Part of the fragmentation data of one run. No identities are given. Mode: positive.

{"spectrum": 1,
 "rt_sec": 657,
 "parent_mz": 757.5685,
 "peaks": [[712.381,1000],[757.561,327],[713.384,322],[714.387,226],[739.586,123],[755.452,122],[146.125,106],[251.176,96],[582.484,96],[163.158,94],[488.880,92],[205.199,89],[711.387,89],[556.751,86],[634.816,84],[316.963,82],[144.992,79],[521.262,77],[166.973,75],[164.927,74],[327.112,74],[567.358,74],[408.156,72],[459.319,72],[754.525,72],[754.782,72],[272.178,70],[289.187,70],[551.350,70],[573.504,70],[600.504,70],[643.470,68],[648.417,68],[716.344,68],[197.081,67],[415.324,67]]}

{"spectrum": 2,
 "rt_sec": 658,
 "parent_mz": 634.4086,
 "peaks": [[634.407,1000],[430.918,64],[632.488,61],[362.924,54],[394.200,41],[498.896,32],[158.961,30],[226.954,30],[404.182,25],[395.204,24],[632.392,23],[431.917,22],[118.134,22],[377.156,21],[630.445,20],[616.464,20],[142.934,19],[294.952,18],[339.278,17],[509.278,17],[533.373,17],[616.419,16],[629.949,16],[591.298,16],[551.472,16],[569.310,16],[365.256,15],[146.118,15],[619.446,15],[227.082,15],[296.955,15],[321.233,15],[369.146,15],[535.324,14],[609.089,14]]}

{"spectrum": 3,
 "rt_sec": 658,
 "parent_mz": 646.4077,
 "peaks": [[646.407,1000],[546.379,228],[644.501,179],[438.225,146],[596.196,136],[441.290,128],[164.921,121],[416.197,115],[587.486,111],[182.937,109],[434.294,107],[288.937,103],[552.417,101],[186.084,99],[413.267,99],[406.204,97],[341.353,95],[467.014,95],[368.229,93],[349.151,91],[362.262,91],[442.870,91],[643.538,91],[193.184,89],[302.855,89],[435.822,89],[527.428,89],[210.922,86],[236.038,86],[620.309,86],[233.112,84],[399.204,84],[529.350,84],[642.434,84],[138.030,82],[263.986,82]]}

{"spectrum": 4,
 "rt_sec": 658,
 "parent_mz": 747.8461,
 "peaks": [[709.380,1000],[710.381,382],[711.380,275],[712.382,86],[747.848,38],[226.953,22]]}

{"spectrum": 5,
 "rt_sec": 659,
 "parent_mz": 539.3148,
 "peaks": [[142.939,1000],[539.317,447],[537.619,114],[144.936,100],[537.580,91],[537.337,78],[537.454,78],[337.003,66],[472.264,66],[536.590,66],[284.298,65],[494.521,63],[303.078,62],[484.929,62],[499.272,61],[537.298,59],[120.908,58],[170.190,58],[200.958,57],[500.109,52],[160.951,51],[224.154,51],[296.356,51],[448.208,51],[268.295,50],[299.289,50],[371.154,50],[497.272,50],[505.307,50],[145.943,49],[161.066,49],[367.272,49],[122.095,48],[531.542,48],[146.116,47],[349.956,47]]}

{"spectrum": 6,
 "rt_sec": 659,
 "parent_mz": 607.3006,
 "peaks": [[164.919,1000],[605.410,178],[604.431,122],[142.940,115],[604.392,115],[210.923,113],[604.282,110],[351.223,109],[607.297,107],[334.243,100],[250.253,92],[284.295,92],[604.478,85],[354.209,82],[595.921,79],[148.136,77],[540.314,77],[590.409,77],[371.157,76],[369.289,74],[345.247,71],[457.257,71],[150.017,69],[347.143,69],[279.200,68],[165.091,66],[144.947,63],[336.927,63],[352.247,63],[165.053,60],[587.463,60],[112.890,59],[355.187,59],[510.537,59],[514.443,59],[369.174,57]]}

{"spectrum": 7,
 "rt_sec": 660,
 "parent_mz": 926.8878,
 "peaks": [[494.567,1000],[495.565,324],[226.953,109],[923.021,106],[187.014,85],[711.422,79],[146.911,78],[264.103,78],[791.447,76],[618.557,73],[428.776,72],[891.158,72],[243.931,69],[303.157,67],[359.208,64],[614.125,64],[653.334,64],[452.084,63],[471.123,63],[498.184,63],[801.845,63],[197.065,61],[201.089,61],[685.306,61],[812.639,61],[227.105,60],[372.358,60],[443.308,60],[477.216,60],[497.562,60],[825.260,60],[917.599,60],[288.927,58],[635.413,58],[750.373,58],[803.469,58]]}

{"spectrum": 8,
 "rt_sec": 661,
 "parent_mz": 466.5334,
 "peaks": [[466.534,1000],[463.291,134],[464.286,108],[407.759,82],[463.781,82],[457.308,76],[242.295,74],[265.976,74],[129.990,72],[285.823,71],[226.962,70],[463.362,67],[398.394,65],[273.145,64],[412.264,64],[183.123,63],[411.651,61],[463.967,61],[149.022,60],[158.967,60],[288.859,60],[464.774,60],[167.177,59],[332.154,59],[446.455,57],[226.940,56],[287.147,56],[421.272,56],[227.948,55],[292.122,55],[435.233,53],[399.208,52],[334.162,51],[173.079,47]]}

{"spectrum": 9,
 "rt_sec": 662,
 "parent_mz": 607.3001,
 "peaks": [[164.920,1000],[142.940,181],[210.924,180],[605.419,164],[604.405,123],[166.912,106],[607.299,106],[283.312,103],[603.412,91],[573.352,87],[336.934,80],[113.023,76],[164.128,76],[50.003,74],[122.093,73],[199.995,73],[274.250,73],[537.273,73],[246.861,69],[589.485,69],[496.913,68],[253.864,65],[284.260,65],[477.228,65],[572.432,65],[362.932,63],[569.460,63],[461.367,62],[514.436,62],[212.913,60],[605.283,60],[173.079,58],[362.326,58],[492.539,58],[374.295,57],[540.313,57]]}

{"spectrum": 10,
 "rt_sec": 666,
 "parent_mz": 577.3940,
 "peaks": [[142.937,1000],[539.316,740],[575.421,358],[577.389,299],[226.947,139],[573.838,102],[575.226,102],[575.371,102],[253.148,98],[283.134,98],[542.327,98],[574.401,93],[574.575,91],[575.188,91],[575.311,89],[350.238,87],[374.161,85],[431.413,82],[144.937,80],[557.324,80],[290.950,76],[372.166,76],[419.235,76]]}

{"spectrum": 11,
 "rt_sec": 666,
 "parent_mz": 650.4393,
 "peaks": [[647.280,1000],[646.279,743],[648.289,721],[142.912,204],[572.361,187],[406.112,182],[438.134,182],[647.630,172],[421.150,158],[648.511,158],[396.140,151],[439.138,136],[341.126,129],[263.026,124],[210.885,121],[574.410,121],[614.741,121],[340.043,117],[426.135,117],[482.210,114],[136.083,112],[648.740,112],[452.043,109],[599.493,109],[177.892,107],[531.371,107],[212.879,104],[416.175,104],[252.869,102],[588.711,102],[621.276,102],[166.881,100],[528.352,100],[555.365,100],[620.305,100],[627.936,100]]}

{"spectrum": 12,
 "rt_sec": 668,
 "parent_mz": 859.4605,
 "peaks": [[583.138,1000],[603.094,300],[604.102,261],[758.433,221],[584.158,188],[570.743,179],[757.448,173],[573.256,161],[373.032,158],[856.379,158],[494.452,155],[855.429,155],[288.940,152],[671.412,152],[280.112,148],[677.350,148],[544.282,145],[608.398,145],[287.069,142],[430.145,142],[749.131,142],[220.046,139],[546.253,136],[650.311,136],[687.435,136],[441.205,133],[442.134,133],[573.423,133],[226.909,130],[440.788,127],[442.216,127],[519.238,127],[564.272,127],[290.186,124],[388.764,124],[419.107,124]]}

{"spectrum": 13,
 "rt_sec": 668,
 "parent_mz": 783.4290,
 "peaks": [[650.312,1000],[646.278,963],[555.112,748],[647.281,742],[762.482,681],[781.472,497],[763.463,448],[556.112,405],[248.117,399],[780.340,374],[780.488,374],[501.286,368],[498.280,362],[641.300,362],[714.251,350],[781.366,344],[270.930,337],[301.197,331],[226.906,319],[779.742,319],[511.806,301],[718.289,301],[109.079,294],[718.392,288],[781.567,288],[779.420,282],[691.317,276],[184.038,270],[185.076,270],[158.931,264],[620.894,264],[667.376,264],[748.995,264],[781.828,258],[272.843,252],[397.186,252]]}

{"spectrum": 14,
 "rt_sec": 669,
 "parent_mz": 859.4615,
 "peaks": [[859.462,1000],[583.250,307],[603.226,151],[198.978,113],[857.698,101],[584.266,98],[857.658,92],[584.238,90],[653.445,69],[758.585,68],[722.441,66],[857.547,66],[652.444,65],[585.241,63],[757.597,63],[603.455,61],[253.079,60],[651.441,59],[857.490,56],[405.335,54],[423.263,53],[309.066,50],[164.920,49],[533.392,48],[419.798,47],[857.294,47],[309.206,46],[339.194,46],[496.568,46],[593.290,46],[719.427,46],[149.097,44],[472.381,44],[813.336,44],[856.731,44],[252.873,43]]}

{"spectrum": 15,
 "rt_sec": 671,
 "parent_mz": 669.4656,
 "peaks": [[669.464,1000],[226.950,46],[430.914,38],[667.554,38],[667.418,33],[362.927,29],[666.976,27],[446.818,25],[639.404,25],[394.316,25],[638.453,24],[563.379,23],[666.437,23],[667.762,22],[333.239,22],[625.503,22],[632.408,21],[631.392,21],[243.953,21],[283.263,21],[568.469,20],[498.918,19],[517.716,19],[589.239,19],[606.417,19],[633.384,19],[401.306,19],[654.483,19],[397.202,18],[294.242,18],[416.212,18],[417.213,18],[540.401,18]]}

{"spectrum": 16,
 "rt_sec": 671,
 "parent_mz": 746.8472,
 "peaks": [[709.376,1000],[746.852,435],[710.384,413],[711.383,339],[744.828,320],[494.571,194],[680.455,172],[743.564,152],[681.447,144],[635.455,96],[744.930,88],[472.956,85],[185.905,82],[577.295,81],[693.356,81],[645.406,79],[743.509,78],[629.468,76],[226.957,75],[744.104,75],[438.169,70],[575.265,70],[659.538,69],[682.447,69],[685.638,69],[164.916,67],[564.490,67],[709.483,67],[366.105,66],[518.332,66],[521.213,66],[577.510,66],[605.396,66],[675.483,66],[147.116,64],[489.242,64]]}

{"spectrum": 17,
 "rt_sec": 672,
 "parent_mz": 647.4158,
 "peaks": [[647.412,1000],[438.226,569],[420.209,357],[608.180,333],[396.217,320],[210.923,279],[644.420,205],[508.380,195],[563.516,195],[408.217,192],[226.957,185],[339.202,182],[362.931,182],[322.804,168],[614.510,168],[231.196,162],[407.209,158],[553.475,158],[606.744,158],[607.177,158],[532.680,155],[645.429,155],[175.133,152],[330.248,152],[579.394,152],[583.351,152],[644.596,152],[194.126,148],[251.123,148],[421.218,148],[519.366,148],[569.352,148],[308.230,141],[397.206,141],[409.219,141],[562.430,141]]}

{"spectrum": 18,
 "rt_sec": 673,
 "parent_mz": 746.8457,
 "peaks": [[709.380,1000],[746.846,718],[710.382,344],[711.385,224],[744.492,179],[744.826,158],[494.561,141],[744.392,114],[698.492,103],[146.133,100],[697.424,91],[217.110,88],[709.463,86],[479.283,83],[490.237,79],[629.299,79],[141.124,77],[303.043,77],[380.315,77],[574.411,77],[591.352,77],[575.485,76],[693.332,76],[709.512,76],[438.244,74],[741.377,74],[742.803,74],[179.031,72],[354.066,72],[743.435,72],[317.254,71],[535.352,71],[663.537,71],[693.383,71],[718.563,71],[121.066,69]]}

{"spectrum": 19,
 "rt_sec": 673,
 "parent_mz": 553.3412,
 "peaks": [[497.281,1000],[498.281,375],[551.362,113],[499.283,95],[550.631,83],[441.216,78],[551.631,63],[551.829,49],[551.272,44],[534.551,39],[282.321,36],[476.299,35],[551.567,35],[319.232,34],[442.223,33],[441.307,32],[495.402,31],[474.789,29],[494.557,29],[550.735,29],[493.557,29],[551.051,29],[201.030,28],[455.316,27],[502.176,27],[522.223,27],[538.396,27],[142.941,26],[179.076,26],[299.127,26],[364.235,25],[483.252,25],[500.279,25],[265.120,25],[270.274,25],[144.071,24]]}

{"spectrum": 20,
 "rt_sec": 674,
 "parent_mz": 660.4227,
 "peaks": [[660.425,1000],[421.267,150],[658.462,131],[574.454,112],[657.363,112],[420.219,104],[421.225,92],[658.375,83],[401.243,80],[436.204,77],[528.467,65],[130.164,63],[345.654,63],[575.439,62],[121.099,60],[254.315,60],[109.103,59],[173.150,59],[185.140,59],[585.429,59],[303.150,58],[335.234,58],[619.399,58],[348.130,57],[657.526,57],[265.220,56],[195.955,54],[244.183,54],[253.243,54],[287.117,54],[317.155,54],[380.245,54],[445.267,54],[499.331,54],[657.421,54],[373.196,53]]}

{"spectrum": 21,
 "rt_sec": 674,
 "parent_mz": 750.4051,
 "peaks": [[709.382,1000],[710.388,631],[712.381,438],[711.378,333],[747.842,234],[494.567,165],[746.853,162],[747.572,156],[748.562,87],[654.321,86],[648.417,83],[680.448,74],[746.556,69],[712.457,66],[683.471,65],[478.238,63],[445.108,61],[679.452,61],[523.342,60],[447.925,58],[623.367,57],[693.341,57],[342.221,56],[474.373,56],[699.334,56],[226.002,55],[577.473,55],[694.381,55],[147.116,53],[174.026,53],[631.421,53],[714.440,53],[142.157,52],[164.917,52],[320.891,52],[488.389,52]]}

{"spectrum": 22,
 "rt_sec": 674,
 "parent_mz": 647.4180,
 "peaks": [[438.228,1000],[647.417,822],[396.218,583],[439.231,304],[397.219,296],[408.226,296],[312.223,291],[645.490,287],[260.265,265],[628.431,243],[142.938,239],[581.531,235],[287.157,230],[422.195,230],[644.507,230],[599.492,226],[232.930,217],[421.349,213],[375.198,209],[515.459,209],[255.230,204],[422.915,204],[430.917,204],[276.272,196],[311.151,196],[393.207,196],[512.864,196],[644.212,196],[54.988,191],[340.354,191],[408.286,191],[475.293,191],[568.498,191],[101.061,187],[417.229,187],[423.300,187]]}

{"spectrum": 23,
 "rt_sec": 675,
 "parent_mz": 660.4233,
 "peaks": [[660.422,1000],[657.367,94],[658.369,78],[422.269,64],[421.262,62],[422.212,61],[420.203,61],[616.391,61],[184.888,53],[640.456,51],[658.477,51],[185.140,41],[119.088,40],[239.100,40],[394.201,40],[618.421,40],[658.592,40],[133.097,38],[214.162,38],[341.290,38],[603.425,38],[657.478,38],[278.868,37],[403.262,37],[494.578,37],[626.407,37],[255.926,36],[388.831,36],[658.706,36],[405.227,36],[486.341,36],[456.269,35],[252.202,34],[330.234,34],[184.129,33],[226.961,33]]}

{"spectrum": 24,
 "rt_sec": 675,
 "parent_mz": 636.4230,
 "peaks": [[636.420,1000],[634.409,444],[634.458,262],[226.950,201],[620.441,179],[430.910,177],[158.963,163],[396.214,145],[566.397,133],[622.442,124],[362.930,115],[633.452,115],[505.362,112],[621.462,98],[285.177,96],[243.173,93],[124.067,91],[219.102,88],[484.311,88],[616.460,88],[177.166,84],[362.270,84],[551.272,84],[380.220,83],[192.071,81],[311.313,81],[354.224,81],[459.331,81],[182.964,77],[274.251,77],[407.209,77],[601.486,77],[337.247,76],[395.206,76],[523.647,76],[542.643,76]]}

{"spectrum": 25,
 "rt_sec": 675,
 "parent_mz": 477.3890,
 "peaks": [[477.389,1000],[475.328,483],[475.294,302],[475.375,284],[124.080,216],[375.159,203],[209.037,198],[445.363,194],[474.819,181],[256.296,177],[265.898,177],[417.233,177],[474.875,168],[202.984,164],[347.161,159],[174.930,155],[179.066,155]]}

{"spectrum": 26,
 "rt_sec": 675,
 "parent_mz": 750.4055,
 "peaks": [[709.376,1000],[711.377,782],[710.381,654],[747.850,386],[748.573,275],[746.843,262],[747.569,218],[748.854,168],[618.421,161],[712.380,154],[713.385,152],[706.377,134],[717.742,110],[331.066,106],[489.264,99],[682.411,97],[693.352,95],[445.347,93],[616.374,93],[645.422,92],[680.449,92],[710.487,90],[748.446,88],[184.075,86],[636.461,86],[419.272,84],[578.329,84],[303.226,82],[319.224,82],[546.349,82],[653.324,82],[164.011,81],[261.110,81],[498.241,81],[671.563,81],[703.423,81]]}

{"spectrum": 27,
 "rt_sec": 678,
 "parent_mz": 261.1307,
 "peaks": [[261.132,1000],[259.113,129],[156.145,86],[75.889,58],[180.986,58],[259.037,58],[259.155,58],[259.200,58]]}

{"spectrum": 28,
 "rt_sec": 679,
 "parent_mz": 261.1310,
 "peaks": [[261.129,1000],[259.213,85],[187.209,81],[141.065,71],[222.972,68],[258.284,65],[259.280,58]]}

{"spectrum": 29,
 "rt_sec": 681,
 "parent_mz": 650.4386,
 "peaks": [[650.434,1000],[648.422,668],[647.483,170],[648.518,147],[396.225,131],[647.432,115],[408.213,81],[406.197,78],[438.221,78],[312.325,70],[557.457,70],[583.230,68],[135.053,65],[226.944,65],[125.938,64],[339.231,62],[340.361,62],[448.877,62],[500.736,62],[277.059,61],[438.506,61],[430.913,60],[376.270,58],[550.618,58],[268.138,57],[309.139,57],[327.138,57],[648.703,57],[281.099,55],[411.262,55],[513.369,55],[286.207,54],[369.996,54],[573.471,54],[313.222,52],[571.476,52]]}

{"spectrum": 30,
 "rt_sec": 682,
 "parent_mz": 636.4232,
 "peaks": [[636.425,1000],[620.432,273],[430.915,159],[226.951,134],[621.431,115],[482.535,111],[634.459,111],[283.264,92],[396.213,91],[362.928,87],[569.317,87],[633.429,81],[633.460,81],[634.419,79],[498.935,78],[541.494,76],[282.316,68],[365.170,65],[195.104,60],[283.151,60],[431.939,60],[243.173,57],[338.389,57],[365.234,57],[473.909,57],[497.917,57],[229.128,56],[337.142,56],[361.134,56],[366.201,56],[531.863,55],[278.283,53],[331.164,53],[523.424,53],[281.136,52],[300.278,52]]}

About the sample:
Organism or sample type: Cyanobacteria
Mass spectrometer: maXis
Preparation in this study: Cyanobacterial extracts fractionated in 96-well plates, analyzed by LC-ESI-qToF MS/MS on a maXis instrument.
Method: LC-ESI-qToF MS/MS, maXis
Study: Cyanobacteria
MassIVE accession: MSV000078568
